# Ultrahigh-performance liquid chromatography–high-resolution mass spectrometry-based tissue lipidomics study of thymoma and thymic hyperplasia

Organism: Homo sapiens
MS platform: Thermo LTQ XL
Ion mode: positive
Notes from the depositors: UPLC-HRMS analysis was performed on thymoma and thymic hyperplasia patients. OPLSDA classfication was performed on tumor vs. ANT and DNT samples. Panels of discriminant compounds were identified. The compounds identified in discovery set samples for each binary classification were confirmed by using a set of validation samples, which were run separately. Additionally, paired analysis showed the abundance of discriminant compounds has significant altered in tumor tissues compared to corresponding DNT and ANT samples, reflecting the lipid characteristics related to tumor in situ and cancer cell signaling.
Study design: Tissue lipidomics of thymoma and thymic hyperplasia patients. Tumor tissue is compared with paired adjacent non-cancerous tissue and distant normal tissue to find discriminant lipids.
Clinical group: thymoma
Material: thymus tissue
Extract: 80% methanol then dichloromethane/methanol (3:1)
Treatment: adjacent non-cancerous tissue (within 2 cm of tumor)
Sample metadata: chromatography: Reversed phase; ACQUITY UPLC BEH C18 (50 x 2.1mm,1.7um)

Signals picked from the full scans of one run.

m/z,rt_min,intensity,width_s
438.342,0.80,3.3e3,7
418.389,0.82,3.9e4,6
228.269,0.82,3.9e4,6
284.295,0.82,1.5e4,7
502.291,0.82,1.5e4,6
398.232,0.82,1.4e4,6
384.334,0.82,1.2e4,8
442.315,0.82,8.0e3,5
486.341,0.82,4.8e3,7
444.404,0.83,3.0e4,5
284.332,0.83,2.3e4,8
287.222,0.83,2.2e4,6
291.253,0.83,1.5e4,7
198.106,0.83,1.5e4,8
324.290,0.83,1.5e4,6
478.292,0.83,1.2e4,6
269.209,0.83,8.8e3,4
423.306,0.83,8.4e3,24
276.233,0.83,8.2e3,9
508.316,0.83,6.5e3,6
427.388,0.83,6.4e3,11
332.279,0.83,5.0e3,5
125.071,0.83,4.5e3,27
768.688,0.83,4.2e3,12
482.368,0.83,3.5e3,6
414.321,0.85,3.1e4,5
384.356,0.85,2.8e4,24
292.285,0.85,1.8e4,6
304.249,0.85,1.8e4,7
429.397,0.85,1.2e4,9
631.609,0.85,7.8e3,6
799.914,0.85,5.8e3,16
384.321,0.85,4.2e3,20
644.492,0.85,4.2e3,6
526.395,0.85,4.0e3,5
191.086,0.85,3.8e3,18
457.399,0.85,3.5e3,9
273.254,0.85,3.5e3,14
860.896,0.85,3.3e3,7
198.187,0.85,3.1e3,10
481.156,0.87,2.0e4,6
370.295,0.87,1.7e4,6
512.414,0.87,1.1e4,8
485.289,0.87,8.5e3,5
656.486,0.87,8.3e3,4
600.466,0.87,6.6e3,8
485.466,0.87,6.6e3,15
112.086,0.87,6.1e3,20
350.306,0.87,5.0e3,7
767.685,0.87,5.0e3,16
138.091,0.87,4.0e3,8
507.272,0.87,3.8e3,4
336.326,0.88,3.2e4,8
531.272,0.88,1.7e4,8
508.187,0.88,1.6e4,5
726.564,0.88,1.1e4,4
415.388,0.88,8.0e3,8
452.383,0.88,7.4e3,14
598.395,0.88,5.7e3,10
400.341,0.88,4.9e3,5
443.419,0.88,4.6e3,14
398.326,0.88,4.6e3,7
147.113,0.88,4.4e3,15
618.502,0.88,4.1e3,26
346.980,0.88,4.0e3,5
311.295,0.88,3.7e3,6
116.143,0.90,3.7e4,25
399.394,0.90,2.0e4,5
424.362,0.90,1.4e4,7
674.461,0.90,1.1e4,5
312.326,0.90,8.4e3,8
597.392,0.90,8.3e3,9
526.409,0.90,7.6e3,6
278.269,0.90,5.2e3,6
372.347,0.90,4.7e3,11
584.416,0.90,4.4e3,10
658.509,0.90,3.7e3,5
371.363,0.90,3.6e3,6
278.248,0.91,3.9e4,8
397.378,0.91,3.8e4,6
496.339,0.91,3.4e4,6
457.435,0.91,1.5e4,13
468.388,0.91,1.2e4,7
654.330,0.91,8.3e3,8
614.482,0.91,6.9e3,6
384.324,0.91,6.0e3,26
675.674,0.91,4.6e3,13
846.222,0.91,3.8e3,6
384.936,0.91,3.7e3,11
194.117,0.91,3.5e3,15
310.347,0.91,3.5e3,4
326.306,0.93,2.9e4,7
380.337,0.93,1.5e4,7
443.395,0.93,7.5e3,14
429.421,0.93,6.6e3,14
242.292,0.93,6.0e3,7
228.232,0.93,4.1e3,9
409.018,0.93,2.9e3,18
299.306,0.95,3.8e4,5
254.248,0.95,2.9e4,6
526.430,0.95,1.2e4,6
522.353,0.95,1.1e4,6
370.404,0.95,9.8e3,6
242.248,0.95,8.9e3,7
570.455,0.95,8.7e3,7
324.362,0.95,8.6e3,11
429.392,0.95,7.4e3,15
446.419,0.95,7.0e3,6
374.303,0.95,6.8e3,10
427.357,0.95,6.8e3,6
346.346,0.95,5.9e3,7
275.258,0.95,5.6e3,5
508.435,0.95,5.4e3,5
413.381,0.95,5.3e3,35
295.275,0.95,4.9e3,6
437.344,0.95,4.6e3,20
385.337,0.95,4.4e3,21
386.398,0.95,4.1e3,13
360.362,0.95,4.1e3,30
366.322,0.95,3.8e3,4
639.639,0.95,3.8e3,5
435.299,0.95,3.3e3,5
787.185,0.95,3.2e3,6
113.071,0.95,3.2e3,11
146.081,0.95,3.1e3,5
393.291,0.95,3.1e3,10
490.458,0.96,3.0e4,5
336.311,0.96,2.0e4,7
482.404,0.96,1.5e4,7
463.376,0.96,1.2e4,6
198.109,0.96,1.2e4,12
533.502,0.96,8.0e3,6
485.358,0.96,7.0e3,5
245.734,0.96,6.5e3,4
707.807,0.96,3.5e3,6
326.378,0.98,3.2e4,7
312.363,0.98,2.9e4,6
438.378,0.98,1.9e4,6
618.599,0.98,1.7e4,8
328.321,0.98,8.4e3,7
434.323,0.98,5.8e3,21
450.298,0.98,4.0e3,7
280.251,0.98,3.7e3,6
678.455,0.98,3.7e3,10
406.340,0.98,3.6e3,7
151.096,0.98,2.9e3,10
284.295,1.00,2.5e4,7
394.352,1.00,1.9e4,7
382.331,1.00,1.8e4,28
364.215,1.00,1.8e4,7
456.289,1.00,1.1e4,8
413.265,1.00,8.3e3,15
263.237,1.00,7.0e3,6
663.782,1.00,5.1e3,10
582.400,1.00,3.7e3,11
664.450,1.00,3.1e3,7
371.101,1.00,2.9e3,4
302.246,1.01,3.6e4,6
351.323,1.01,1.1e4,6
380.352,1.01,9.0e3,8
318.219,1.01,8.4e3,7
388.393,1.01,7.2e3,26
415.041,1.01,6.5e3,5
429.368,1.01,6.2e3,13
258.222,1.01,6.1e3,7
442.346,1.01,6.1e3,7
530.211,1.01,5.5e3,8
530.404,1.01,5.2e3,7
649.104,1.01,4.9e3,7
348.238,1.01,4.9e3,6
396.232,1.01,4.2e3,4
965.646,1.01,3.7e3,10
180.081,1.01,3.5e3,17
617.597,1.03,4.0e4,8
399.246,1.03,2.1e4,7
350.326,1.03,1.7e4,6
920.613,1.03,7.6e3,10
942.626,1.03,6.2e3,7
470.342,1.03,5.9e3,6
190.126,1.03,4.0e3,5
582.206,1.03,3.2e3,6
380.316,1.03,3.0e3,9
176.107,1.03,3.0e3,7
270.280,1.05,2.0e4,7
299.350,1.05,1.7e4,7
399.394,1.05,1.4e4,6
405.212,1.05,1.2e4,22
314.342,1.05,1.0e4,11
921.113,1.05,8.1e3,7
599.408,1.05,5.7e3,17
306.301,1.05,5.2e3,7
366.336,1.05,4.9e3,12
664.117,1.05,4.2e3,5
584.471,1.05,3.6e3,7
370.367,1.05,3.4e3,5
130.159,1.06,2.8e4,26
436.341,1.06,1.6e4,21
876.586,1.06,1.5e4,7
340.394,1.06,1.4e4,8
325.321,1.06,1.4e4,10
